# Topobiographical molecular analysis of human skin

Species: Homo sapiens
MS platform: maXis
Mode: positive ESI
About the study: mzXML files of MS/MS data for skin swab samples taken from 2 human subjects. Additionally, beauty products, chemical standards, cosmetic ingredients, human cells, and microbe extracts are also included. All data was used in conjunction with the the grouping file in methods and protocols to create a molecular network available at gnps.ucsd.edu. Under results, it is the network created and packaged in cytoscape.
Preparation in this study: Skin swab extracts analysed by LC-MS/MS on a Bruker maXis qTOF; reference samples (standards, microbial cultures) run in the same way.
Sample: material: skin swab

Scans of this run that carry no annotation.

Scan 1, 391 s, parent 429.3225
add_peak(109.0983, 120)
add_peak(144.0949, 71)
add_peak(179.1727, 84)
add_peak(181.0907, 64)
add_peak(215.1979, 145)
add_peak(216.2045, 84)
add_peak(325.7171, 69)
add_peak(370.2989, 74)
add_peak(414.2931, 69)
add_peak(429.3164, 1000)

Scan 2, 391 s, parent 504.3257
add_peak(133.0855, 69)
add_peak(219.1132, 64)
add_peak(221.1336, 91)
add_peak(239.1459, 85)
add_peak(407.3334, 1000)
add_peak(408.3390, 100)
add_peak(409.3398, 64)
add_peak(424.3604, 385)
add_peak(485.3443, 102)
add_peak(501.3683, 73)

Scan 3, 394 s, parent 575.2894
add_peak(105.0321, 55)
add_peak(155.0939, 42)
add_peak(166.1385, 48)
add_peak(455.3284, 60)
add_peak(494.3048, 97)
add_peak(495.3107, 46)
add_peak(495.3874, 109)
add_peak(496.4163, 91)
add_peak(572.3726, 54)
add_peak(575.2808, 1000)

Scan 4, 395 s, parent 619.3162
add_peak(133.0840, 50)
add_peak(239.0860, 104)
add_peak(287.1442, 58)
add_peak(411.3039, 52)
add_peak(499.3630, 179)
add_peak(500.3641, 48)
add_peak(515.3533, 110)
add_peak(539.3376, 69)
add_peak(617.4190, 67)
add_peak(619.3088, 1000)

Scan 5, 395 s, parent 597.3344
add_peak(133.0878, 164)
add_peak(177.1113, 111)
add_peak(199.1202, 64)
add_peak(236.0197, 64)
add_peak(271.2686, 72)
add_peak(276.1630, 64)
add_peak(297.1164, 72)
add_peak(517.3690, 1000)
add_peak(518.3725, 164)
add_peak(519.3728, 194)

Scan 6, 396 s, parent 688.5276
add_peak(133.0856, 210)
add_peak(301.2737, 92)
add_peak(416.2783, 86)
add_peak(451.3324, 83)
add_peak(561.3981, 108)
add_peak(671.4958, 341)
add_peak(672.5016, 80)
add_peak(685.5043, 86)
add_peak(686.5095, 153)
add_peak(688.5192, 1000)

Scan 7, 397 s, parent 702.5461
add_peak(133.0872, 316)
add_peak(181.1977, 291)
add_peak(220.0265, 354)
add_peak(221.1367, 380)
add_peak(245.1317, 291)
add_peak(353.2139, 329)
add_peak(421.9399, 291)
add_peak(685.5005, 1000)
add_peak(687.5154, 481)
add_peak(700.4825, 329)

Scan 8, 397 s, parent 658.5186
add_peak(235.0799, 75)
add_peak(275.0573, 75)
add_peak(287.1635, 77)
add_peak(319.2135, 113)
add_peak(459.2913, 94)
add_peak(561.3940, 837)
add_peak(562.3963, 384)
add_peak(641.4784, 301)
add_peak(642.4890, 180)
add_peak(658.5107, 1000)

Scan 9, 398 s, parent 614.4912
add_peak(221.1395, 82)
add_peak(265.1667, 82)
add_peak(315.1826, 79)
add_peak(315.2959, 92)
add_peak(321.2361, 84)
add_peak(347.1531, 65)
add_peak(447.3579, 71)
add_peak(597.4570, 215)
add_peak(598.4604, 272)
add_peak(614.4820, 1000)

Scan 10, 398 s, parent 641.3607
add_peak(177.1022, 106)
add_peak(284.2061, 79)
add_peak(315.1919, 109)
add_peak(365.1578, 88)
add_peak(556.4435, 79)
add_peak(558.4442, 97)
add_peak(561.3952, 1000)
add_peak(562.3970, 398)
add_peak(563.4022, 109)
add_peak(564.4097, 128)

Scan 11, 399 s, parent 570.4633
add_peak(133.0840, 82)
add_peak(177.1104, 202)
add_peak(221.1369, 156)
add_peak(271.2564, 105)
add_peak(295.2213, 87)
add_peak(315.2928, 105)
add_peak(371.2211, 187)
add_peak(553.4279, 619)
add_peak(554.4333, 215)
add_peak(570.4550, 1000)

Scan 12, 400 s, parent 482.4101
add_peak(133.0851, 157)
add_peak(141.1131, 88)
add_peak(177.1093, 132)
add_peak(188.0946, 110)
add_peak(221.1362, 245)
add_peak(283.1732, 403)
add_peak(315.2883, 92)
add_peak(465.3793, 1000)
add_peak(466.3775, 190)
add_peak(482.4048, 223)

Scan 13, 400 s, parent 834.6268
add_peak(133.0856, 37)
add_peak(312.1302, 37)
add_peak(312.3515, 42)
add_peak(517.3012, 40)
add_peak(737.5030, 162)
add_peak(738.5073, 62)
add_peak(751.3794, 38)
add_peak(817.5817, 48)
add_peak(818.5762, 50)
add_peak(834.6155, 1000)

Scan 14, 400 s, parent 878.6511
add_peak(133.0872, 120)
add_peak(273.0662, 74)
add_peak(365.1316, 87)
add_peak(694.4261, 90)
add_peak(712.5446, 80)
add_peak(781.5242, 197)
add_peak(782.5541, 94)
add_peak(861.6153, 127)
add_peak(862.6120, 80)
add_peak(878.6415, 1000)

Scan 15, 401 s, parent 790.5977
add_peak(177.1134, 67)
add_peak(265.1637, 40)
add_peak(309.1871, 40)
add_peak(554.4365, 43)
add_peak(693.4763, 133)
add_peak(694.4844, 62)
add_peak(773.5632, 83)
add_peak(774.5660, 88)
add_peak(775.5654, 84)
add_peak(790.5876, 1000)

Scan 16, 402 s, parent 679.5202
add_peak(113.0569, 63)
add_peak(268.1535, 53)
add_peak(333.2012, 58)
add_peak(337.1033, 84)
add_peak(349.1668, 53)
add_peak(351.2483, 1000)
add_peak(352.2528, 179)
add_peak(365.1319, 279)
add_peak(366.1349, 77)
add_peak(367.1475, 67)

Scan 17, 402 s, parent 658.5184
add_peak(175.0919, 209)
add_peak(177.1101, 410)
add_peak(222.1370, 180)
add_peak(227.0232, 173)
add_peak(311.1821, 280)
add_peak(327.1969, 230)
add_peak(380.7143, 173)
add_peak(397.2331, 173)
add_peak(641.4858, 1000)
add_peak(642.4755, 741)

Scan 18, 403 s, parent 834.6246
add_peak(131.0809, 91)
add_peak(133.0878, 77)
add_peak(177.1155, 84)
add_peak(183.2089, 77)
add_peak(232.1898, 77)
add_peak(282.2822, 91)
add_peak(497.3516, 81)
add_peak(737.5091, 94)
add_peak(818.5964, 148)
add_peak(834.6143, 1000)

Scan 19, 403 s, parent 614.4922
add_peak(133.0856, 170)
add_peak(177.1105, 192)
add_peak(255.2338, 183)
add_peak(281.1742, 116)
add_peak(311.2627, 156)
add_peak(353.2098, 120)
add_peak(365.1318, 232)
add_peak(597.4547, 1000)
add_peak(598.4559, 277)
add_peak(599.4492, 237)

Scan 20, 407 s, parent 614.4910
add_peak(133.0862, 175)
add_peak(177.1108, 277)
add_peak(183.2078, 137)
add_peak(299.1959, 160)
add_peak(309.1883, 114)
add_peak(315.2854, 228)
add_peak(337.1068, 411)
add_peak(415.2485, 403)
add_peak(597.4541, 1000)
add_peak(598.4574, 517)

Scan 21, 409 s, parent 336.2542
add_peak(117.0726, 106)
add_peak(128.1476, 101)
add_peak(167.0187, 117)
add_peak(205.1549, 106)
add_peak(217.0433, 106)
add_peak(265.1280, 112)
add_peak(281.2144, 117)
add_peak(293.1978, 96)
add_peak(336.2498, 1000)

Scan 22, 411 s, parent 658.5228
add_peak(177.1094, 190)
add_peak(221.1384, 368)
add_peak(265.1593, 160)
add_peak(310.2047, 166)
add_peak(315.2865, 344)
add_peak(353.2219, 172)
add_peak(459.2785, 436)
add_peak(641.4829, 1000)
add_peak(642.4800, 485)
add_peak(643.4805, 294)

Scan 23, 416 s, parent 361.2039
add_peak(105.0329, 318)
add_peak(121.1015, 78)
add_peak(123.1139, 62)
add_peak(147.0728, 93)
add_peak(163.0739, 1000)
add_peak(164.0749, 255)
add_peak(193.1978, 62)
add_peak(227.2033, 62)
add_peak(261.9619, 69)
add_peak(281.2414, 162)

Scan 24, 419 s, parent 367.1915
add_peak(174.9889, 56)
add_peak(281.1110, 51)
add_peak(285.1336, 104)
add_peak(303.1469, 74)
add_peak(304.1465, 62)
add_peak(321.1569, 92)
add_peak(339.1619, 119)
add_peak(344.1754, 89)
add_peak(365.1341, 1000)
add_peak(365.2644, 145)

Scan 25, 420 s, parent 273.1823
add_peak(104.0787, 82)
add_peak(132.1073, 73)
add_peak(189.1649, 85)
add_peak(210.1987, 91)
add_peak(229.2144, 139)
add_peak(230.2172, 1000)
add_peak(231.2215, 104)
add_peak(247.2193, 167)
add_peak(248.2280, 224)
add_peak(273.1786, 984)

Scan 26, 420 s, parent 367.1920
add_peak(173.0074, 63)
add_peak(285.1346, 122)
add_peak(287.1283, 54)
add_peak(303.1431, 110)
add_peak(321.1563, 78)
add_peak(339.1635, 94)
add_peak(341.1577, 57)
add_peak(346.1575, 55)
add_peak(365.1338, 1000)
add_peak(365.2681, 100)

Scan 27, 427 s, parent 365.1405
add_peak(175.8689, 31)
add_peak(225.0416, 31)
add_peak(243.0962, 31)
add_peak(244.0993, 39)
add_peak(296.0514, 31)
add_peak(299.1957, 22)
add_peak(310.1345, 42)
add_peak(331.2263, 29)
add_peak(365.1354, 1000)

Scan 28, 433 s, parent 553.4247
add_peak(125.0961, 34)
add_peak(172.0222, 31)
add_peak(207.0300, 30)
add_peak(237.2276, 34)
add_peak(295.1900, 52)
add_peak(299.1949, 1000)
add_peak(300.1955, 219)
add_peak(301.2116, 123)
add_peak(302.2154, 44)
add_peak(550.3683, 34)

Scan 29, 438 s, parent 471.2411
add_peak(128.0734, 26)
add_peak(140.9690, 23)
add_peak(142.9350, 66)
add_peak(164.9747, 29)
add_peak(193.1562, 22)
add_peak(235.1440, 22)
add_peak(286.2782, 22)
add_peak(354.2274, 23)
add_peak(428.1457, 43)
add_peak(471.2341, 1000)

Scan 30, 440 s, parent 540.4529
add_peak(117.0912, 81)
add_peak(133.0860, 151)
add_peak(221.1412, 92)
add_peak(327.1980, 282)
add_peak(373.3336, 102)
add_peak(471.2385, 180)
add_peak(507.5036, 85)
add_peak(523.4168, 1000)
add_peak(524.4250, 430)
add_peak(525.4175, 106)

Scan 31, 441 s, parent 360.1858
add_peak(105.0313, 436)
add_peak(149.0654, 54)
add_peak(163.0748, 1000)
add_peak(164.0758, 123)
add_peak(249.1386, 52)
add_peak(257.2370, 54)
add_peak(298.1901, 52)
add_peak(313.2305, 52)
add_peak(324.3300, 54)
add_peak(341.3032, 52)

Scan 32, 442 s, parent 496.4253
add_peak(99.1133, 96)
add_peak(133.0860, 177)
add_peak(177.0883, 136)
add_peak(177.1115, 255)
add_peak(239.1441, 173)
add_peak(241.2538, 92)
add_peak(274.1381, 100)
add_peak(283.1720, 340)
add_peak(479.3919, 1000)
add_peak(480.3967, 365)

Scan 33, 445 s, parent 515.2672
add_peak(177.0945, 620)
add_peak(207.1215, 396)
add_peak(260.1306, 379)
add_peak(283.2633, 379)
add_peak(356.2843, 465)
add_peak(391.3319, 431)
add_peak(392.3426, 638)
add_peak(397.2679, 534)
add_peak(455.3058, 448)
add_peak(513.3574, 1000)

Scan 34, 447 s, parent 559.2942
add_peak(139.0212, 100)
add_peak(142.9371, 143)
add_peak(199.0893, 88)
add_peak(221.0747, 92)
add_peak(421.8828, 104)
add_peak(439.3375, 127)
add_peak(480.4253, 88)
add_peak(481.4353, 108)
add_peak(557.3915, 88)
add_peak(559.2872, 1000)

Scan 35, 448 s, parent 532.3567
add_peak(133.0865, 124)
add_peak(239.1436, 118)
add_peak(285.2733, 121)
add_peak(435.3660, 1000)
add_peak(436.3706, 311)
add_peak(437.3682, 137)
add_peak(452.3932, 382)
add_peak(453.3982, 216)
add_peak(529.3474, 144)
add_peak(532.3632, 108)

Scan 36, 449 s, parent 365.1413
add_peak(105.0362, 526)
add_peak(115.0551, 710)
add_peak(141.1154, 553)
add_peak(148.1274, 553)
add_peak(205.0183, 553)
add_peak(284.8000, 526)
add_peak(303.2375, 579)
add_peak(323.1653, 684)
add_peak(325.1587, 1000)
add_peak(363.2830, 526)

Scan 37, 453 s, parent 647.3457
add_peak(195.0562, 100)
add_peak(309.1286, 95)
add_peak(337.1084, 85)
add_peak(347.2474, 62)
add_peak(524.4413, 78)
add_peak(527.3881, 215)
add_peak(528.3919, 75)
add_peak(543.3752, 78)
add_peak(563.4351, 73)
add_peak(647.3383, 1000)

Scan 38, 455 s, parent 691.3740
add_peak(239.0887, 68)
add_peak(265.9251, 55)
add_peak(438.3840, 53)
add_peak(571.4164, 264)
add_peak(572.4193, 80)
add_peak(587.4135, 55)
add_peak(590.4393, 131)
add_peak(591.4384, 112)
add_peak(687.1003, 51)
add_peak(691.3666, 1000)

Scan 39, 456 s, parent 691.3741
add_peak(142.9371, 59)
add_peak(156.1382, 38)
add_peak(239.0857, 63)
add_peak(283.1100, 46)
add_peak(527.3767, 48)
add_peak(571.4196, 198)
add_peak(572.4194, 85)
add_peak(591.4340, 46)
add_peak(612.4673, 46)
add_peak(691.3654, 1000)

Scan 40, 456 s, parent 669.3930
add_peak(109.0991, 100)
add_peak(130.0928, 96)
add_peak(175.0921, 104)
add_peak(264.8757, 84)
add_peak(546.4080, 120)
add_peak(567.4586, 88)
add_peak(589.4283, 1000)
add_peak(590.4283, 418)
add_peak(591.4333, 173)
add_peak(667.4804, 165)

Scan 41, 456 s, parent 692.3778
add_peak(239.0829, 122)
add_peak(265.0972, 176)
add_peak(287.1544, 133)
add_peak(391.2780, 97)
add_peak(483.3656, 108)
add_peak(571.4193, 511)
add_peak(572.4160, 198)
add_peak(611.4639, 97)
add_peak(612.5187, 86)
add_peak(692.3680, 1000)

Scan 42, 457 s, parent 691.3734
add_peak(133.0849, 53)
add_peak(239.0834, 92)
add_peak(309.1299, 51)
add_peak(365.1338, 96)
add_peak(483.3592, 53)
add_peak(571.4151, 182)
add_peak(572.4199, 120)
add_peak(612.4052, 58)
add_peak(612.4723, 74)
add_peak(691.3665, 1000)

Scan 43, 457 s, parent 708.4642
add_peak(128.0621, 93)
add_peak(268.1016, 85)
add_peak(365.1320, 196)
add_peak(389.2105, 85)
add_peak(416.9682, 89)
add_peak(611.4722, 157)
add_peak(612.5081, 153)
add_peak(628.4959, 1000)
add_peak(629.5008, 299)
add_peak(633.4564, 214)

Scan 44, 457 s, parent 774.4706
add_peak(233.0693, 41)
add_peak(267.1649, 55)
add_peak(659.4737, 41)
add_peak(672.5246, 79)
add_peak(673.5347, 55)
add_peak(674.5302, 48)
add_peak(677.4801, 1000)
add_peak(678.4801, 516)
add_peak(679.4854, 108)
add_peak(757.4305, 45)

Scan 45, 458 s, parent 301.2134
add_peak(109.1032, 72)
add_peak(222.2231, 105)
add_peak(240.2347, 155)
add_peak(257.2458, 202)
add_peak(258.2486, 615)
add_peak(259.2564, 97)
add_peak(275.2622, 97)
add_peak(276.2601, 194)
add_peak(284.1494, 125)
add_peak(301.2097, 1000)

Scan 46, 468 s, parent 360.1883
add_peak(105.0318, 288)
add_peak(106.0370, 73)
add_peak(107.0385, 68)
add_peak(163.0092, 56)
add_peak(163.0733, 1000)
add_peak(164.0775, 119)
add_peak(175.9560, 65)
add_peak(205.0753, 71)
add_peak(206.0958, 73)
add_peak(321.2119, 56)

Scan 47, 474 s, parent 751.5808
add_peak(173.1475, 130)
add_peak(231.1944, 96)
add_peak(342.2294, 74)
add_peak(372.2358, 74)
add_peak(403.1715, 77)
add_peak(433.8085, 62)
add_peak(498.3902, 71)
add_peak(616.3970, 62)
add_peak(749.5369, 115)
add_peak(751.5736, 1000)

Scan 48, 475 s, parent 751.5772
add_peak(115.1097, 76)
add_peak(117.0887, 64)
add_peak(143.1111, 67)
add_peak(173.1539, 67)
add_peak(293.8120, 64)
add_peak(347.2722, 67)
add_peak(365.1346, 79)
add_peak(743.5480, 125)
add_peak(749.5352, 76)
add_peak(751.5710, 1000)

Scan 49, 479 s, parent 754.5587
add_peak(175.1263, 97)
add_peak(312.2388, 93)
add_peak(443.7322, 105)
add_peak(743.0545, 109)
add_peak(744.6177, 101)
add_peak(749.4321, 109)
add_peak(751.5681, 706)
add_peak(752.0738, 1000)
add_peak(752.5704, 415)
add_peak(754.5500, 732)

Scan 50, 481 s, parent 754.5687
add_peak(115.1111, 259)
add_peak(117.0904, 182)
add_peak(173.1513, 161)
add_peak(231.1902, 144)
add_peak(269.7155, 136)
add_peak(313.2022, 127)
add_peak(365.1382, 140)
add_peak(751.5673, 1000)
add_peak(752.0751, 945)
add_peak(752.5788, 585)

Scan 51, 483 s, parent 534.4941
add_peak(109.1011, 333)
add_peak(123.1183, 397)
add_peak(217.0902, 317)
add_peak(242.9607, 317)
add_peak(269.2727, 444)
add_peak(286.2740, 1000)
add_peak(287.2766, 460)
add_peak(413.0921, 349)
add_peak(433.5020, 381)
add_peak(444.7758, 333)

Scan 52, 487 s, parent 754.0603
add_peak(115.0721, 66)
add_peak(173.1508, 234)
add_peak(233.1752, 90)
add_peak(372.2357, 96)
add_peak(716.3705, 80)
add_peak(743.0508, 69)
add_peak(743.5770, 85)
add_peak(751.5751, 617)
add_peak(752.0762, 1000)
add_peak(754.0513, 444)

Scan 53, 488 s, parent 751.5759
add_peak(115.1116, 127)
add_peak(117.0907, 68)
add_peak(173.1507, 99)
add_peak(175.1314, 108)
add_peak(231.1937, 68)
add_peak(233.1787, 80)
add_peak(289.2386, 68)
add_peak(748.2902, 61)
add_peak(748.5130, 104)
add_peak(751.5715, 1000)

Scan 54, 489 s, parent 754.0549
add_peak(115.1099, 217)
add_peak(173.1532, 258)
add_peak(174.1619, 134)
add_peak(175.1321, 102)
add_peak(231.1944, 115)
add_peak(233.1757, 140)
add_peak(283.2585, 118)
add_peak(751.5727, 1000)
add_peak(752.0725, 739)
add_peak(754.0531, 556)

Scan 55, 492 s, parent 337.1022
add_peak(233.2242, 54)
add_peak(331.1507, 46)
add_peak(335.1327, 49)
add_peak(335.1715, 56)
add_peak(337.1042, 1000)

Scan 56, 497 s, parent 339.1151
add_peak(142.9851, 72)
add_peak(168.0019, 72)
add_peak(330.0447, 72)
add_peak(337.1031, 1000)

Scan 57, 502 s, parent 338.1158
add_peak(239.1701, 1000)
add_peak(257.1190, 952)

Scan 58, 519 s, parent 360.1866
add_peak(105.0329, 147)
add_peak(106.0371, 44)
add_peak(135.0391, 44)
add_peak(149.0579, 38)
add_peak(153.9175, 48)
add_peak(162.9021, 32)
add_peak(163.0739, 1000)
add_peak(164.0779, 145)
add_peak(185.0447, 38)
add_peak(225.0295, 48)

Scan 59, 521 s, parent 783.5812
add_peak(115.1114, 105)
add_peak(117.0911, 159)
add_peak(173.1521, 248)
add_peak(174.1558, 113)
add_peak(231.1958, 120)
add_peak(772.0783, 125)
add_peak(780.5932, 949)
add_peak(781.0953, 1000)
add_peak(781.5898, 371)
add_peak(783.5704, 698)

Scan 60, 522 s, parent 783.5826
add_peak(115.1096, 112)
add_peak(117.0914, 121)
add_peak(173.1550, 69)
add_peak(174.1549, 85)
add_peak(231.1902, 135)
add_peak(366.1452, 96)
add_peak(780.5931, 740)
add_peak(781.0929, 1000)
add_peak(781.5920, 488)
add_peak(783.5730, 629)

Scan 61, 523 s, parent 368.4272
add_peak(199.0948, 154)
add_peak(282.9506, 154)
add_peak(307.8174, 203)
add_peak(325.3270, 211)
add_peak(351.2212, 195)
add_peak(365.1376, 341)
add_peak(366.1363, 1000)

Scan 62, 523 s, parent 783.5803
add_peak(115.1126, 76)
add_peak(173.1519, 206)
add_peak(174.1555, 60)
add_peak(175.1298, 36)
add_peak(233.1776, 64)
add_peak(780.5922, 715)
add_peak(780.9016, 39)
add_peak(781.0924, 1000)
add_peak(781.5936, 470)
add_peak(783.5725, 460)

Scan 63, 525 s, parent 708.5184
add_peak(365.1318, 478)
add_peak(383.1384, 395)
add_peak(384.1459, 304)
add_peak(439.2015, 538)
add_peak(440.2056, 245)
add_peak(495.2661, 281)
add_peak(607.3907, 229)
add_peak(663.4529, 466)
add_peak(664.4477, 407)
add_peak(708.5100, 1000)

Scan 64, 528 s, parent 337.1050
add_peak(201.0157, 60)
add_peak(226.9547, 63)
add_peak(255.0226, 50)
add_peak(278.8725, 60)
add_peak(319.2765, 55)
add_peak(322.1355, 66)
add_peak(337.1026, 1000)

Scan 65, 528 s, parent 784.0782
add_peak(115.1120, 96)
add_peak(117.0900, 117)
add_peak(173.1523, 212)
add_peak(174.1537, 88)
add_peak(365.1330, 75)
add_peak(780.5918, 808)
add_peak(781.0939, 1000)
add_peak(781.5980, 490)
add_peak(782.0940, 253)
add_peak(784.0718, 499)

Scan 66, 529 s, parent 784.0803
add_peak(115.1091, 139)
add_peak(117.0908, 104)
add_peak(173.1519, 275)
add_peak(174.1549, 85)
add_peak(231.1953, 83)
add_peak(780.5909, 542)
add_peak(781.0952, 1000)
add_peak(781.5948, 484)
add_peak(782.1006, 242)
add_peak(784.0730, 660)

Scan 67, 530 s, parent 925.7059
add_peak(173.1545, 98)
add_peak(175.1367, 39)
add_peak(231.1990, 39)
add_peak(327.2869, 39)
add_peak(468.7426, 38)
add_peak(580.7799, 38)
add_peak(922.0115, 1000)
add_peak(923.0129, 543)
add_peak(924.0121, 53)
add_peak(925.6968, 208)

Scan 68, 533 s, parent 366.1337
add_peak(199.0444, 96)
add_peak(214.9600, 106)
add_peak(238.2485, 106)
add_peak(366.1346, 1000)

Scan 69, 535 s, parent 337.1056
add_peak(272.8757, 59)
add_peak(335.1848, 72)
add_peak(335.2149, 62)
add_peak(337.1042, 1000)

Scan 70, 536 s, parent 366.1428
add_peak(141.1131, 94)
add_peak(198.1256, 108)
add_peak(243.0970, 104)
add_peak(276.8773, 108)
add_peak(278.0066, 90)
add_peak(284.2904, 99)
add_peak(308.9106, 90)
add_peak(324.3270, 94)
add_peak(366.1381, 1000)

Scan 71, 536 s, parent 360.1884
add_peak(105.0313, 270)
add_peak(106.0370, 75)
add_peak(107.9630, 69)
add_peak(123.9388, 84)
add_peak(155.0693, 66)
add_peak(163.0737, 1000)
add_peak(164.0769, 276)
add_peak(165.0819, 96)
add_peak(212.8954, 66)
add_peak(289.9058, 78)

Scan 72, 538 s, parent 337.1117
add_peak(335.1195, 1000)
add_peak(335.1914, 762)

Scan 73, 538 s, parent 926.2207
add_peak(115.1087, 64)
add_peak(117.0932, 82)
add_peak(173.1559, 103)
add_peak(232.1960, 64)
add_peak(427.7797, 67)
add_peak(721.1412, 69)
add_peak(833.5496, 62)
add_peak(922.0060, 1000)
add_peak(923.0074, 589)
add_peak(924.0060, 154)

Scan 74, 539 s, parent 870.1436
add_peak(117.0877, 85)
add_peak(173.1532, 205)
add_peak(175.1325, 87)
add_peak(233.1736, 109)
add_peak(289.2395, 96)
add_peak(365.1347, 70)
add_peak(859.1351, 79)
add_peak(867.6567, 1000)
add_peak(868.1561, 439)
add_peak(870.1354, 397)

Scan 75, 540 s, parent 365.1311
add_peak(107.9702, 30)
add_peak(195.1147, 28)
add_peak(243.0977, 48)
add_peak(365.1333, 1000)

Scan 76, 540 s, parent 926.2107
add_peak(173.1504, 68)
add_peak(185.1196, 89)
add_peak(214.1505, 71)
add_peak(291.2159, 74)
add_peak(553.7673, 80)
add_peak(832.6316, 74)
add_peak(922.0083, 1000)
add_peak(923.0109, 615)
add_peak(924.0034, 213)
add_peak(926.2131, 68)

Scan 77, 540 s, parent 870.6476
add_peak(115.1102, 214)
add_peak(117.0891, 294)
add_peak(173.1553, 254)
add_peak(175.1281, 184)
add_peak(231.1929, 239)
add_peak(233.1716, 209)
add_peak(867.6526, 941)
add_peak(867.9425, 139)
add_peak(868.1586, 1000)
add_peak(868.6551, 647)

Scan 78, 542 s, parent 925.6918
add_peak(115.1105, 40)
add_peak(117.0899, 84)
add_peak(265.0796, 36)
add_peak(467.3193, 35)
add_peak(921.7234, 39)
add_peak(922.0101, 1000)
add_peak(923.0115, 328)
add_peak(923.9303, 35)
add_peak(924.0168, 77)
add_peak(925.6935, 92)

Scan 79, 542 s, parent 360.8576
add_peak(105.0333, 379)
add_peak(107.9640, 57)
add_peak(163.0745, 1000)
add_peak(164.0746, 128)
add_peak(165.0769, 92)
add_peak(209.1468, 67)
add_peak(326.1157, 71)
add_peak(343.1531, 145)

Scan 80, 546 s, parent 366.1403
add_peak(199.2045, 71)
add_peak(243.0987, 78)
add_peak(302.8361, 71)
add_peak(306.8245, 71)
add_peak(307.2356, 85)
add_peak(333.3468, 71)
add_peak(346.0617, 68)
add_peak(366.1380, 1000)

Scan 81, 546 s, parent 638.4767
add_peak(174.1568, 195)
add_peak(214.1564, 227)
add_peak(231.1914, 250)
add_peak(301.2225, 203)
add_peak(626.9710, 273)
add_peak(627.9830, 250)
add_peak(635.4901, 899)
add_peak(635.9916, 1000)
add_peak(636.4794, 383)
add_peak(638.4692, 469)

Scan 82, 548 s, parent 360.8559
add_peak(105.0328, 421)
add_peak(107.9647, 124)
add_peak(141.0919, 90)
add_peak(163.0741, 1000)
add_peak(164.0775, 192)
add_peak(192.9399, 177)
add_peak(242.8495, 109)
add_peak(250.9025, 86)
add_peak(294.9392, 83)
add_peak(343.1523, 143)

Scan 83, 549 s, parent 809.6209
add_peak(173.1521, 160)
add_peak(233.1826, 49)
add_peak(243.1656, 53)
add_peak(255.2291, 49)
add_peak(264.1968, 49)
add_peak(269.7173, 45)
add_peak(308.2367, 51)
add_peak(647.1384, 68)
add_peak(801.1025, 70)
add_peak(809.6147, 1000)

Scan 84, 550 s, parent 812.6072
add_peak(115.1127, 132)
add_peak(117.0891, 166)
add_peak(118.0881, 162)
add_peak(173.1523, 199)
add_peak(234.1725, 122)
add_peak(284.2668, 101)
add_peak(809.6067, 902)
add_peak(810.1141, 1000)
add_peak(810.2692, 122)
add_peak(810.6208, 747)

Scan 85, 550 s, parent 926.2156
add_peak(157.1185, 62)
add_peak(158.1245, 62)
add_peak(173.1529, 74)
add_peak(289.2338, 71)
add_peak(775.4921, 59)
add_peak(922.0109, 1000)
add_peak(923.0167, 520)
add_peak(923.1517, 69)
add_peak(924.0150, 113)
add_peak(926.2041, 236)

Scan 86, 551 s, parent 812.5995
add_peak(115.1107, 67)
add_peak(117.0896, 128)
add_peak(173.1499, 192)
add_peak(214.1563, 92)
add_peak(233.1709, 92)
add_peak(289.2393, 59)
add_peak(809.6144, 640)
add_peak(810.1132, 1000)
add_peak(810.6151, 457)
add_peak(812.5912, 458)

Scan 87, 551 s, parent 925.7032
add_peak(115.1101, 137)
add_peak(117.0943, 71)
add_peak(148.1057, 71)
add_peak(173.1535, 109)
add_peak(284.8067, 68)
add_peak(789.9954, 74)
add_peak(922.0082, 1000)
add_peak(923.0193, 437)
add_peak(923.9304, 74)
add_peak(925.7014, 333)

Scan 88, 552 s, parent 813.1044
add_peak(115.1115, 186)
add_peak(231.1909, 137)
add_peak(233.1701, 177)
add_peak(369.2611, 98)
add_peak(793.5846, 111)
add_peak(809.6135, 565)
add_peak(810.1171, 980)
add_peak(810.6155, 1000)
add_peak(811.1183, 340)
add_peak(813.0990, 791)

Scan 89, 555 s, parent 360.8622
add_peak(105.0318, 492)
add_peak(107.9650, 200)
add_peak(127.1324, 88)
add_peak(132.9818, 77)
add_peak(163.0748, 1000)
add_peak(164.0780, 200)
add_peak(192.9402, 100)
add_peak(226.9411, 119)
add_peak(277.9247, 77)
add_peak(344.1595, 104)

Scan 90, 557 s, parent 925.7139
add_peak(238.9583, 151)
add_peak(321.9273, 120)
add_peak(342.9216, 135)
add_peak(433.9354, 108)
add_peak(657.9614, 124)
add_peak(679.0000, 120)
add_peak(789.9935, 255)
add_peak(922.0128, 1000)
add_peak(923.0104, 552)
add_peak(925.7049, 274)

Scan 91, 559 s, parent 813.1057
add_peak(115.1109, 120)
add_peak(117.0902, 86)
add_peak(173.1533, 162)
add_peak(289.2357, 68)
add_peak(801.0975, 85)
add_peak(809.6149, 625)
add_peak(810.1181, 1000)
add_peak(810.6163, 664)
add_peak(811.1185, 394)
add_peak(813.0974, 431)

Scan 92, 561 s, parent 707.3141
add_peak(141.1698, 95)
add_peak(165.1280, 104)
add_peak(243.0972, 137)
add_peak(321.9107, 108)
add_peak(365.1345, 1000)
add_peak(366.1389, 349)
add_peak(367.1505, 133)
add_peak(407.3141, 91)
add_peak(413.2701, 112)
add_peak(700.5223, 104)

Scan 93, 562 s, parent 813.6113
add_peak(115.1127, 119)
add_peak(117.0905, 85)
add_peak(173.1530, 177)
add_peak(809.6126, 423)
add_peak(810.1136, 754)
add_peak(810.6166, 476)
add_peak(811.1184, 292)
add_peak(811.6169, 107)
add_peak(812.0917, 1000)
add_peak(813.6006, 211)

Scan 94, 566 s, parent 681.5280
add_peak(117.0922, 101)
add_peak(173.1483, 92)
add_peak(280.8550, 101)
add_peak(337.1029, 353)
add_peak(365.1356, 1000)
add_peak(366.1342, 534)
add_peak(559.7681, 101)
add_peak(560.0927, 101)
add_peak(678.8354, 101)
add_peak(681.5214, 113)

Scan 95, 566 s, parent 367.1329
add_peak(123.9405, 21)
add_peak(125.1341, 21)
add_peak(129.9849, 33)
add_peak(141.1156, 21)
add_peak(151.0931, 20)
add_peak(176.1541, 26)
add_peak(243.1004, 20)
add_peak(362.1315, 14)
add_peak(365.1349, 1000)
add_peak(365.2385, 21)

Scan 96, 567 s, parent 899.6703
add_peak(117.0897, 152)
add_peak(173.1535, 320)
add_peak(175.1327, 164)
add_peak(231.1892, 168)
add_peak(233.1737, 145)
add_peak(291.2188, 125)
add_peak(429.2812, 133)
add_peak(896.6790, 1000)
add_peak(897.1820, 922)
add_peak(897.6777, 934)

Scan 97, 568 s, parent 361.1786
add_peak(105.0320, 286)
add_peak(107.9666, 56)
add_peak(163.0746, 1000)
add_peak(164.0780, 76)

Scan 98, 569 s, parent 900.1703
add_peak(117.0917, 281)
add_peak(173.1492, 150)
add_peak(231.1986, 123)
add_peak(295.3441, 107)
add_peak(371.2332, 150)
add_peak(487.3208, 111)
add_peak(896.6682, 482)
add_peak(897.1819, 1000)
add_peak(897.6827, 407)
add_peak(898.1812, 265)

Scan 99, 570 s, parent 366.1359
add_peak(99.0560, 70)
add_peak(107.0756, 64)
add_peak(129.9861, 64)
add_peak(150.9771, 61)
add_peak(173.1509, 61)
add_peak(243.1020, 103)
add_peak(275.1402, 67)
add_peak(363.1706, 64)
add_peak(364.2246, 112)
add_peak(366.1377, 1000)

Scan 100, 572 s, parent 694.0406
add_peak(173.1532, 372)
add_peak(255.2277, 301)
add_peak(365.1284, 186)
add_peak(388.7722, 167)
add_peak(523.8250, 173)
add_peak(685.0152, 192)
add_peak(685.5144, 340)
add_peak(691.5208, 205)
add_peak(692.0245, 160)
add_peak(694.0349, 1000)

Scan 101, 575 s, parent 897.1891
add_peak(115.1113, 112)
add_peak(117.0887, 98)
add_peak(139.9136, 75)
add_peak(173.1509, 112)
add_peak(175.1359, 109)
add_peak(231.1942, 101)
add_peak(232.1973, 92)
add_peak(291.2108, 95)
add_peak(889.6133, 92)
add_peak(897.1766, 1000)

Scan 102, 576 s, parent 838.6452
add_peak(117.0914, 139)
add_peak(173.1496, 114)
add_peak(185.1614, 126)
add_peak(214.1535, 122)
add_peak(835.9801, 163)
add_peak(836.2856, 126)
add_peak(836.4171, 122)
add_peak(836.6273, 228)
add_peak(836.9559, 131)
add_peak(838.6348, 1000)

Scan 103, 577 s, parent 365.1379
add_peak(107.9620, 28)
add_peak(109.9730, 14)
add_peak(141.1130, 16)
add_peak(145.0248, 18)
add_peak(216.0341, 17)
add_peak(226.9576, 20)
add_peak(234.1269, 21)
add_peak(243.0948, 22)
add_peak(347.3128, 15)
add_peak(365.1346, 1000)

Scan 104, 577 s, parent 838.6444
add_peak(173.1514, 296)
add_peak(175.1305, 151)
add_peak(231.1949, 86)
add_peak(233.1756, 135)
add_peak(249.0822, 95)
add_peak(311.2140, 109)
add_peak(394.8200, 89)
add_peak(436.2593, 79)
add_peak(828.9640, 79)
add_peak(838.6356, 1000)

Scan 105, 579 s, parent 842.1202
add_peak(115.1116, 176)
add_peak(117.0885, 126)
add_peak(173.1523, 412)
add_peak(231.1922, 186)
add_peak(233.1729, 120)
add_peak(838.6349, 591)
add_peak(839.1349, 1000)
add_peak(839.6365, 668)
add_peak(840.1404, 306)
add_peak(842.1171, 379)

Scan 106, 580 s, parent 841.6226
add_peak(115.1091, 91)
add_peak(117.0874, 100)
add_peak(173.1532, 166)
add_peak(174.1556, 85)
add_peak(231.1971, 65)
add_peak(233.1717, 101)
add_peak(838.6307, 997)
add_peak(839.1384, 975)
add_peak(839.6367, 1000)
add_peak(841.6147, 871)

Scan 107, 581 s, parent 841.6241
add_peak(115.1109, 120)
add_peak(117.0896, 89)
add_peak(173.1549, 383)
add_peak(174.1602, 146)
add_peak(231.1942, 76)
add_peak(233.1748, 85)
add_peak(838.6376, 707)
add_peak(839.1376, 1000)
add_peak(839.6359, 483)
add_peak(841.6157, 590)

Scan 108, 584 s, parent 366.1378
add_peak(141.1084, 74)
add_peak(159.8568, 74)
add_peak(176.0669, 86)
add_peak(201.8906, 94)
add_peak(229.1917, 90)
add_peak(243.0998, 121)
add_peak(244.0966, 78)
add_peak(363.1401, 98)
add_peak(366.1394, 1000)

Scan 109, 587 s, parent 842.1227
add_peak(115.1100, 158)
add_peak(117.0922, 137)
add_peak(173.1526, 176)
add_peak(231.1923, 123)
add_peak(838.6326, 701)
add_peak(839.1398, 1000)
add_peak(839.6360, 463)
add_peak(840.1397, 273)
add_peak(840.2916, 96)
add_peak(842.1136, 369)

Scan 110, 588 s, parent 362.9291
add_peak(105.0352, 298)
add_peak(111.0807, 129)
add_peak(115.0721, 112)
add_peak(158.9629, 315)
add_peak(163.0745, 1000)
add_peak(164.0779, 197)
add_peak(165.0742, 107)
add_peak(226.9526, 354)
add_peak(287.1500, 118)
add_peak(347.3216, 107)

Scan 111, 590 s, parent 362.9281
add_peak(105.0321, 692)
add_peak(106.0323, 897)
add_peak(149.0556, 487)
add_peak(158.9568, 820)
add_peak(163.0745, 1000)
add_peak(163.9013, 487)
add_peak(164.0821, 461)
add_peak(184.8934, 718)
add_peak(226.9502, 436)
